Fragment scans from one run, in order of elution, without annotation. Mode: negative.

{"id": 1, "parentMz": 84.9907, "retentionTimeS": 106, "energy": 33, "mz_values": [57.9935], "intensity_values": [999]}

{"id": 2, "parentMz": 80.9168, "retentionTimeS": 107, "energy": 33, "mz_values": [61.9744,80.9168], "intensity_values": [21,999]}

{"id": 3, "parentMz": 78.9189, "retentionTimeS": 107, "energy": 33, "mz_values": [68.8947,78.9190], "intensity_values": [23,999]}

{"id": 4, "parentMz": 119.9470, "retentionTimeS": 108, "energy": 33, "mz_values": [61.9883,66.0097,93.0206,119.9469], "intensity_values": [999,47,308,239]}

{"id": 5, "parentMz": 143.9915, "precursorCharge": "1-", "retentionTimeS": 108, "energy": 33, "mz_values": [61.9884], "intensity_values": [999]}

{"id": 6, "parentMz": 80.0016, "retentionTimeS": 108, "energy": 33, "mz_values": [74.0925,80.0017], "intensity_values": [14,999]}

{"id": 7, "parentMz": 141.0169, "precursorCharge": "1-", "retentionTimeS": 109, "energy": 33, "mz_values": [59.0139,141.0172], "intensity_values": [999,92]}

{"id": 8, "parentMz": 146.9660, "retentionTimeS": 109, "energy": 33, "mz_values": [61.9883,146.9659], "intensity_values": [999,110]}

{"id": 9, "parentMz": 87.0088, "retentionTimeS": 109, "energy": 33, "mz_values": [59.0138,87.0087], "intensity_values": [62,999]}

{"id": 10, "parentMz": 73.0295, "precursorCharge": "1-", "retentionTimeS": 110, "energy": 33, "mz_values": [59.8222,73.0295], "intensity_values": [16,999]}

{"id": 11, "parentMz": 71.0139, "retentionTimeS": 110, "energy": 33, "mz_values": [65.9750,71.0138], "intensity_values": [50,999]}

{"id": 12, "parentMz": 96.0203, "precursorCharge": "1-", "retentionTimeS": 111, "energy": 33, "mz_values": [95.9521,96.0204], "intensity_values": [39,999]}

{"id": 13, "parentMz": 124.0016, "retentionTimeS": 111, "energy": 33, "mz_values": [59.0140,124.0031], "intensity_values": [857,999]}

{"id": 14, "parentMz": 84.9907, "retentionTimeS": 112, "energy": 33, "mz_values": [56.9950,57.9935,84.9907], "intensity_values": [43,218,999]}

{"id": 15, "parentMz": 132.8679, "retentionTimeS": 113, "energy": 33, "mz_values": [56.9997,66.0097,82.9348,132.8679], "intensity_values": [30,35,25,999]}

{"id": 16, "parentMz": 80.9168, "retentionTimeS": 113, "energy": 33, "mz_values": [80.9169,80.9653,80.9997,81.0052,81.0332], "intensity_values": [999,117,25,43,39]}

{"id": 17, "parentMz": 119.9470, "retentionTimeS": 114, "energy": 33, "mz_values": [61.9884,66.0098,79.9573,93.0206,119.9469], "intensity_values": [999,42,53,268,226]}

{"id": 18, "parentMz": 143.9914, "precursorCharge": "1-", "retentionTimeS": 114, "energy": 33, "mz_values": [61.9884], "intensity_values": [999]}

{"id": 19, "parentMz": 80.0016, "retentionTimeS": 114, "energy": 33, "mz_values": [58.4596,71.1743,80.0016], "intensity_values": [17,16,999]}

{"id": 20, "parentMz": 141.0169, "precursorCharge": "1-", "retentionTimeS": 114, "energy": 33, "mz_values": [59.0138,141.0169], "intensity_values": [999,98]}

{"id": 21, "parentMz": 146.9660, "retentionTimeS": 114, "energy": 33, "mz_values": [61.9884,146.9660], "intensity_values": [999,106]}

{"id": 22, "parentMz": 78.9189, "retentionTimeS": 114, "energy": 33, "mz_values": [78.9189,78.9589,79.0176], "intensity_values": [999,35,668]}

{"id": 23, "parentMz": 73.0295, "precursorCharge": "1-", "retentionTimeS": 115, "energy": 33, "mz_values": [72.9932,73.0295], "intensity_values": [147,999]}

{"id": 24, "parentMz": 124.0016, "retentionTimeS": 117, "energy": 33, "mz_values": [59.0138,80.9500,124.0026], "intensity_values": [918,292,999]}

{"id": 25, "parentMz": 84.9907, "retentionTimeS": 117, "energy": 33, "mz_values": [55.0189,57.0346,57.9934], "intensity_values": [358,485,999]}

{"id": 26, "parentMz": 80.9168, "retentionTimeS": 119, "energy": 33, "mz_values": [80.9168,80.9650,80.9988,81.0049], "intensity_values": [999,140,27,67]}

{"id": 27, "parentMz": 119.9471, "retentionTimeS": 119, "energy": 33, "mz_values": [61.9884,79.9574,93.0206,119.9464], "intensity_values": [193,999,55,55]}

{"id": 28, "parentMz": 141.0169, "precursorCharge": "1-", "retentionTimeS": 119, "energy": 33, "mz_values": [59.0138,141.0168], "intensity_values": [999,96]}

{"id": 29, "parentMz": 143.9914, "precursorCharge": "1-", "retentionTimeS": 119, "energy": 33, "mz_values": [61.9883], "intensity_values": [999]}

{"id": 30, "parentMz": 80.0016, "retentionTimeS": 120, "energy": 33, "mz_values": [70.0590,74.0993,80.0016], "intensity_values": [16,13,999]}

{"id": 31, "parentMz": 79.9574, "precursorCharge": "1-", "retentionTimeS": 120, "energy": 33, "mz_values": [79.9574,80.0016], "intensity_values": [999,943]}

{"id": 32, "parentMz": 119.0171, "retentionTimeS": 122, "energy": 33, "mz_values": [71.0138,76.9701,79.9573,89.9657,119.0170], "intensity_values": [42,106,999,41,326]}

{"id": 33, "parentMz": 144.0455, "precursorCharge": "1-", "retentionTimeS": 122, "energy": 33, "mz_values": [61.9883,144.0455], "intensity_values": [999,495]}

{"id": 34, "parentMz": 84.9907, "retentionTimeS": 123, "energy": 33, "mz_values": [55.0189,57.0344,57.9935,84.9908], "intensity_values": [25,23,128,999]}

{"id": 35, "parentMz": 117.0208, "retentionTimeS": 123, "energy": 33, "mz_values": [59.0139,99.9258,117.0206], "intensity_values": [54,999,482]}

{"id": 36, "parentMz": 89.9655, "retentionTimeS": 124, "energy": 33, "mz_values": [89.9258,90.0098], "intensity_values": [210,999]}

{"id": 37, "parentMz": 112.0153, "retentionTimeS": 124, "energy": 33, "mz_values": [68.9958,112.0152], "intensity_values": [246,999]}

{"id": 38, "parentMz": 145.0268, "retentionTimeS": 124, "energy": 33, "mz_values": [61.9883,62.9854,66.0098,71.0502,91.0995,117.0209,118.0283,145.0269], "intensity_values": [170,26,79,33,26,40,32,999]}

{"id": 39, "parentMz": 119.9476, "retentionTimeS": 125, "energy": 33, "mz_values": [79.9574,89.9656,93.0206], "intensity_values": [999,49,48]}

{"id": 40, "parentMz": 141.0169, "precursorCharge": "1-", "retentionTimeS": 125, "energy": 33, "mz_values": [59.0138,141.0170], "intensity_values": [999,92]}

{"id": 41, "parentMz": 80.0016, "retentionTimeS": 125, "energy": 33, "mz_values": [79.9574,80.0016], "intensity_values": [999,202]}

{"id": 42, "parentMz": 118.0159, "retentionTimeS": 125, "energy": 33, "mz_values": [64.0066,90.0098,93.8998,100.9260,106.8514,118.0158], "intensity_values": [39,157,30,341,26,999]}

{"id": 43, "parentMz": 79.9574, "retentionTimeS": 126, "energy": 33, "mz_values": [79.9574,80.0016], "intensity_values": [999,265]}

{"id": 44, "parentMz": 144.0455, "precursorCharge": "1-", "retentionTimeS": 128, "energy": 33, "mz_values": [61.9884,144.0453], "intensity_values": [727,999]}

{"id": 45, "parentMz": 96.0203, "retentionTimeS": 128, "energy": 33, "mz_values": [51.3331,96.0204], "intensity_values": [11,999]}

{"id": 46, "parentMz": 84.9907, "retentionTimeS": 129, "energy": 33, "mz_values": [55.0190,57.0345,57.9935,82.9349,84.9907], "intensity_values": [37,29,111,16,999]}

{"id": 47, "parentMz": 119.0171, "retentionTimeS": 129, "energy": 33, "mz_values": [76.9701,79.9574,119.0170], "intensity_values": [40,999,124]}

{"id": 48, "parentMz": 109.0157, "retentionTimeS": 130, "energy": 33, "mz_values": [66.0097,109.0155], "intensity_values": [104,999]}

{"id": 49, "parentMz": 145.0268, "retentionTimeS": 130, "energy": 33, "mz_values": [61.9884,66.0099,71.0503,72.8838,73.8835,78.9832,117.0202,118.0283,145.0269], "intensity_values": [79,101,33,24,28,24,45,31,999]}

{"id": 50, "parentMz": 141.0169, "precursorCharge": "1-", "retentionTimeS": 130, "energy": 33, "mz_values": [59.0138,141.0170], "intensity_values": [999,102]}

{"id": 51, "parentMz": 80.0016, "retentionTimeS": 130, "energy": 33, "mz_values": [79.9573,80.0015], "intensity_values": [999,193]}

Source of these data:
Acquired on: Thermo Orbitrap Exploris 120
Run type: pooled QC
Sample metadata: chromatography: HILIC; ACQUITY UPLC BEH Amide (150 x 2.1 mm, 1.7 μm); material: Colon
Dataset: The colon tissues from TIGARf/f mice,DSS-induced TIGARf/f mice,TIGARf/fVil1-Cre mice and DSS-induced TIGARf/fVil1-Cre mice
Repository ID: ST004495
